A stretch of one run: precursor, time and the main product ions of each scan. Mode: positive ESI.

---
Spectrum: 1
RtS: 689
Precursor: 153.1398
productMz: [153.141, 96.087, 125.108, 98.065, 111.088, 109.072]
intensity: [100, 12, 7, 5, 5, 4]

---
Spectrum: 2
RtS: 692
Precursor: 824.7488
productMz: [824.751, 226.953, 146.985, 543.492, 568.484, 542.483, 765.539, 822.598, 618.551, 362.930, 158.979, 134.995, 430.920, 482.218]
intensity: [100, 26, 23, 15, 12, 9, 8, 7, 7, 7, 7, 6, 6, 5]

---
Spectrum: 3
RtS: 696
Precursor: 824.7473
productMz: [824.751, 542.493, 226.954, 146.973, 542.451, 568.470, 568.520, 158.965, 543.487, 294.931, 264.263, 685.352, 336.226, 162.048]
intensity: [100, 17, 14, 7, 6, 5, 5, 4, 4, 4, 4, 4, 3, 3]

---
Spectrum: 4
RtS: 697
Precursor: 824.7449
productMz: [824.740, 226.951, 542.494, 543.491, 158.965, 568.506, 543.437, 464.210, 348.985, 569.512, 146.985, 147.023, 689.591, 639.560]
intensity: [100, 14, 14, 10, 8, 7, 6, 6, 5, 5, 4, 4, 4, 3]

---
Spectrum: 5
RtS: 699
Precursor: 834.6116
productMz: [226.954, 146.984, 653.541, 430.913, 651.513, 777.534, 362.925, 776.521, 776.567, 832.664, 164.993, 135.003, 710.543, 631.583]
intensity: [100, 47, 25, 17, 14, 13, 13, 12, 11, 10, 8, 8, 8, 8]

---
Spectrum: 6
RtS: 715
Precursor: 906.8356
productMz: [226.951, 430.914, 362.920, 294.935, 836.605, 498.911, 158.965, 146.988, 286.995, 227.951, 837.660, 226.895, 362.859, 627.500]
intensity: [100, 35, 27, 14, 10, 10, 10, 10, 9, 9, 8, 7, 7, 7]

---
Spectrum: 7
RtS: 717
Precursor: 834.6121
productMz: [226.953, 362.926, 146.986, 430.899, 158.964, 651.525, 834.625, 270.980, 653.545, 775.534, 650.575, 831.697, 294.944, 832.683]
intensity: [100, 39, 38, 19, 18, 14, 13, 13, 13, 12, 11, 11, 11, 10]

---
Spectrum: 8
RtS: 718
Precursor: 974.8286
productMz: [226.952, 430.914, 362.931, 294.943, 836.584, 158.964, 566.870, 777.529, 566.901, 146.984, 838.621, 498.893, 286.988, 135.009]
intensity: [100, 70, 54, 19, 19, 15, 14, 12, 11, 11, 9, 9, 9, 8]

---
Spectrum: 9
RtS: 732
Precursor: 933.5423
productMz: [286.989, 933.540, 226.948, 931.518, 304.999, 287.989, 283.017, 810.605, 146.981, 627.538, 627.287, 328.017, 265.005, 268.976]
intensity: [100, 33, 12, 12, 11, 6, 5, 5, 4, 3, 3, 3, 3, 2]

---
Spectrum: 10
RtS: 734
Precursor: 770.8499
productMz: [226.950, 362.923, 158.966, 184.073, 430.912, 294.937, 146.982, 709.507, 460.255, 227.952, 431.910]
intensity: [100, 19, 14, 11, 10, 6, 5, 3, 3, 3, 2]

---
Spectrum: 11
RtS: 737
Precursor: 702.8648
productMz: [226.952, 158.966, 362.925, 430.903, 200.952, 294.941, 227.953, 228.958]
intensity: [100, 20, 12, 6, 3, 3, 2, 2]

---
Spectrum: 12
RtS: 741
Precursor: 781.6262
productMz: [184.074, 146.981, 598.558, 722.555, 723.551, 599.514, 722.479, 599.569, 723.497, 724.554, 600.564, 577.506, 226.956, 599.456]
intensity: [100, 41, 35, 26, 17, 16, 13, 13, 12, 12, 12, 11, 9, 8]

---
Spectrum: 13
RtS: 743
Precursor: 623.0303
productMz: [540.006, 623.027, 477.986, 558.015, 393.972, 413.978, 475.995, 415.969, 455.983, 331.957, 541.006, 289.945, 539.921, 291.941]
intensity: [100, 71, 42, 30, 23, 21, 19, 16, 16, 13, 10, 9, 8, 7]

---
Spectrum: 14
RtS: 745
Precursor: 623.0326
productMz: [540.007, 623.031, 477.989, 393.970, 558.015, 475.995, 455.984, 415.973, 351.957, 413.970, 541.010, 331.952, 373.967, 329.954]
intensity: [100, 86, 30, 28, 27, 26, 22, 21, 14, 13, 12, 12, 10, 9]

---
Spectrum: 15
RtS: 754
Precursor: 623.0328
productMz: [540.005, 623.030, 477.988, 558.013, 393.971, 475.991, 455.986, 413.976, 331.951, 415.969, 541.009, 351.960, 291.938, 478.981]
intensity: [100, 89, 38, 38, 26, 24, 21, 20, 17, 15, 12, 9, 7, 6]

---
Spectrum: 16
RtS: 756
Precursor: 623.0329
productMz: [540.006, 623.032, 558.019, 477.989, 393.971, 475.990, 455.989, 413.977, 331.956, 541.003, 415.973, 289.945, 351.963, 269.939]
intensity: [100, 99, 40, 38, 27, 22, 22, 18, 15, 14, 13, 11, 9, 8]

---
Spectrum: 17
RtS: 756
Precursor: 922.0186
productMz: [922.012, 301.137, 302.142, 184.034, 622.052, 168.957, 838.922, 265.251, 565.952, 177.984, 459.113]
intensity: [100, 41, 10, 7, 7, 6, 6, 6, 6, 5, 5]

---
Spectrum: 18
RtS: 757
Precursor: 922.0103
productMz: [922.000, 301.139, 302.129, 302.043, 622.031, 186.929, 602.095, 702.964, 361.869, 337.273, 235.901]
intensity: [100, 45, 9, 7, 6, 6, 6, 6, 6, 5, 5]

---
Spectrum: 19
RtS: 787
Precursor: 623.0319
productMz: [623.033, 540.006, 477.989, 558.016, 393.969, 475.993, 455.988, 541.011, 415.973, 413.977, 331.954, 289.945, 457.984, 351.957]
intensity: [100, 95, 36, 34, 22, 21, 20, 14, 14, 13, 10, 7, 6, 6]

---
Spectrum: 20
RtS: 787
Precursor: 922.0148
productMz: [922.010, 301.151, 302.130, 301.097, 622.034, 900.745]
intensity: [100, 7, 4, 4, 3, 3]

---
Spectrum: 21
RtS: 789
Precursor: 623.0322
productMz: [540.006, 623.032, 477.988, 558.017, 475.993, 393.968, 455.989, 413.976, 415.973, 331.953, 541.010, 351.961, 457.981, 289.939]
intensity: [100, 88, 43, 33, 27, 24, 21, 15, 14, 12, 11, 8, 8, 6]

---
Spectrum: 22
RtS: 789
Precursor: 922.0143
productMz: [922.010, 301.140, 622.041, 115.040, 559.999, 301.100, 302.149]
intensity: [100, 6, 3, 3, 3, 2, 2]

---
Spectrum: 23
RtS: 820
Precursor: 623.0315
productMz: [540.006, 623.032, 477.989, 558.019, 475.993, 393.973, 455.984, 413.978, 415.972, 541.006, 331.953, 351.959, 353.958, 457.984]
intensity: [100, 97, 43, 35, 27, 25, 22, 17, 15, 12, 12, 9, 6, 6]

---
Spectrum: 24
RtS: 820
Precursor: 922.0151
productMz: [922.008, 301.142, 349.268, 790.003, 677.966, 544.892, 790.581, 350.997, 301.105, 578.459]
intensity: [100, 11, 4, 4, 3, 3, 3, 3, 3, 3]

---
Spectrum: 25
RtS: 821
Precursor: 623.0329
productMz: [540.005, 623.032, 477.989, 558.016, 475.996, 393.970, 455.988, 415.972, 541.007, 413.976, 351.962, 331.955, 457.986, 289.945]
intensity: [100, 87, 38, 30, 24, 23, 17, 15, 13, 13, 10, 10, 7, 7]

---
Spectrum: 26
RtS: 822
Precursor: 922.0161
productMz: [922.012, 301.140, 621.936, 339.214, 790.033, 245.100, 608.070, 182.953, 477.982]
intensity: [100, 11, 3, 3, 3, 3, 3, 3, 3]

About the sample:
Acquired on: maXis
Run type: blank
Method: positive mode LC-MS/MS, maXis
Title: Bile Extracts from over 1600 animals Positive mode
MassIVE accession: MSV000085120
